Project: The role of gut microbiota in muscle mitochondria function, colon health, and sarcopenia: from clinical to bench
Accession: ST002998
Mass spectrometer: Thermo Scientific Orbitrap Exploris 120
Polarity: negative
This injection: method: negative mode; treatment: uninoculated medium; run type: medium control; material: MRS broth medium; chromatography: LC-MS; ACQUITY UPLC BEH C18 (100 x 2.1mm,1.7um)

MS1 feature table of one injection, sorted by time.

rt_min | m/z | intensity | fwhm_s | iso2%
0.65 | 305.2 | 8.4e5 | 3 | -
0.65 | 473.3 | 7.0e5 | 3 | -
0.65 | 329.2 | 6.9e5 | 3 | -
0.65 | 134.0 | 5.9e5 | 3 | -
0.65 | 170.0 | 5.8e5 | 6 | -
0.65 | 335.1 | 3.9e5 | 3 | -
0.65 | 540.3 | 2.8e5 | 5 | -
0.65 | 339.1 | 1.8e5 | 11 | -
0.65 | 424.2 | 8.2e4 | 7 | -
0.66 | 169.1 | 1.4e6 | 3 | -
0.66 | 517.3 | 1.4e6 | 3 | -
0.66 | 171.1 | 1.3e6 | 3 | -
0.66 | 353.1 | 9.4e5 | 3 | -
0.66 | 314.2 | 9.3e5 | 4 | -
0.66 | 222.1 | 7.9e5 | 5 | -
0.66 | 145.1 | 7.4e5 | 7 | -
0.66 | 304.0 | 7.3e5 | 5 | -
0.66 | 80.0 | 6.6e5 | 5 | -
0.66 | 143.9 | 6.1e5 | 3 | -
0.66 | 258.1 | 5.1e5 | 17 | -
0.66 | 174.1 | 3.8e5 | 5 | -
0.66 | 288.1 | 2.3e5 | 7 | -
0.66 | 497.3 | 2.2e5 | 3 | -
0.66 | 351.1 | 7.9e4 | 4 | -
0.67 | 160.0 | 1.0e6 | 3 | -
0.67 | 442.2 | 2.4e5 | 2 | -
0.67 | 379.1 | 2.2e5 | 5 | -
0.67 | 395.2 | 1.6e5 | 9 | -
0.67 | 420.2 | 1.6e5 | 5 | -
0.67 | 337.1 | 1.2e5 | 13 | -
0.67 | 387.2 | 9.5e4 | 5 | -
0.68 | 407.1 | 1.6e6 | 3 | -
0.68 | 428.2 | 1.6e6 | 3 | -
0.68 | 277.1 | 1.2e6 | 3 | -
0.68 | 584.3 | 1.0e6 | 3 | -
0.68 | 287.2 | 8.7e5 | 3 | -
0.68 | 329.2 | 7.3e5 | 5 | -
0.68 | 541.3 | 6.9e5 | 3 | -
0.68 | 555.3 | 6.2e5 | 3 | -
0.68 | 413.2 | 4.6e5 | 3 | -
0.68 | 331.1 | 4.3e5 | 3 | -
0.68 | 291.1 | 3.7e5 | 7 | -
0.68 | 279.1 | 3.5e5 | 6 | -
0.68 | 323.1 | 2.9e5 | 11 | -
0.68 | 439.2 | 2.6e5 | 2 | -
0.68 | 364.1 | 2.2e5 | 8 | -
0.68 | 342.1 | 2.2e5 | 4 | -
0.68 | 431.1 | 2.1e5 | 3 | -
0.68 | 372.2 | 1.7e5 | 4 | -
0.68 | 461.2 | 1.6e5 | 3 | -
0.68 | 74.0 | 1.5e5 | 5 | -
0.68 | 391.1 | 1.5e5 | 5 | -
0.68 | 307.1 | 1.1e5 | 5 | -
0.68 | 368.1 | 1.1e5 | 22 | -
0.69 | 628.3 | 1.3e6 | 5 | -
0.69 | 585.3 | 1.0e6 | 3 | -
0.69 | 344.2 | 6.0e5 | 4 | -
0.69 | 246.1 | 5.5e5 | 7 | -
0.69 | 544.3 | 3.2e5 | 4 | -
0.69 | 501.3 | 2.9e5 | 3 | -
0.69 | 383.1 | 2.8e5 | 4 | -
0.69 | 100.0 | 2.8e5 | 5 | -
0.69 | 71.7 | 2.3e5 | 4 | -
0.69 | 384.2 | 2.0e5 | 5 | -
0.69 | 537.3 | 1.0e5 | 6 | -
0.70 | 290.1 | 5.1e5 | 11 | -
0.70 | 280.1 | 4.0e5 | 5 | -
0.70 | 345.1 | 3.1e5 | 4 | -
0.70 | 545.3 | 2.8e5 | 5 | -
0.70 | 324.1 | 2.7e5 | 10 | -
0.70 | 399.1 | 1.6e5 | 5 | -
0.70 | 476.2 | 1.4e5 | 5 | -
0.71 | 199.1 | 1.3e6 | 3 | -
0.71 | 151.0 | 1.1e6 | 7 | -
0.71 | 341.1 | 8.0e5 | 7 | -
0.71 | 194.0 | 6.9e5 | 5 | -
0.71 | 499.2 | 2.6e5 | 3 | -
0.71 | 471.2 | 2.2e5 | 3 | -
0.72 | 213.1 | 1.2e6 | 9 | -
0.72 | 264.1 | 7.8e5 | 7 | -
0.72 | 150.1 | 6.0e5 | 6 | -
0.72 | 588.3 | 4.0e5 | 4 | -
0.72 | 103.0 | 3.5e5 | 6 | -
0.72 | 255.1 | 3.3e5 | 7 | -
0.72 | 76.6 | 2.1e5 | 5 | -
0.72 | 354.2 | 1.4e5 | 10 | -
0.72 | 375.1 | 1.2e5 | 11 | -
0.73 | 672.3 | 1.1e6 | 6 | -
0.73 | 629.3 | 8.9e5 | 4 | -
0.73 | 249.1 | 7.1e5 | 5 | -
0.73 | 274.1 | 6.4e5 | 4 | -
0.73 | 357.2 | 4.6e5 | 3 | -
0.73 | 337.2 | 2.3e5 | 7 | -
0.73 | 307.1 | 1.7e5 | 11 | -
0.73 | 371.2 | 1.6e5 | 10 | -
0.73 | 367.2 | 1.2e5 | 7 | -
0.76 | 136.0 | 1.1e6 | 5 | -
0.76 | 355.1 | 6.8e5 | 5 | -
0.76 | 332.1 | 1.3e5 | 11 | -
0.77 | 649.4 | 1.7e6 | 6 | -
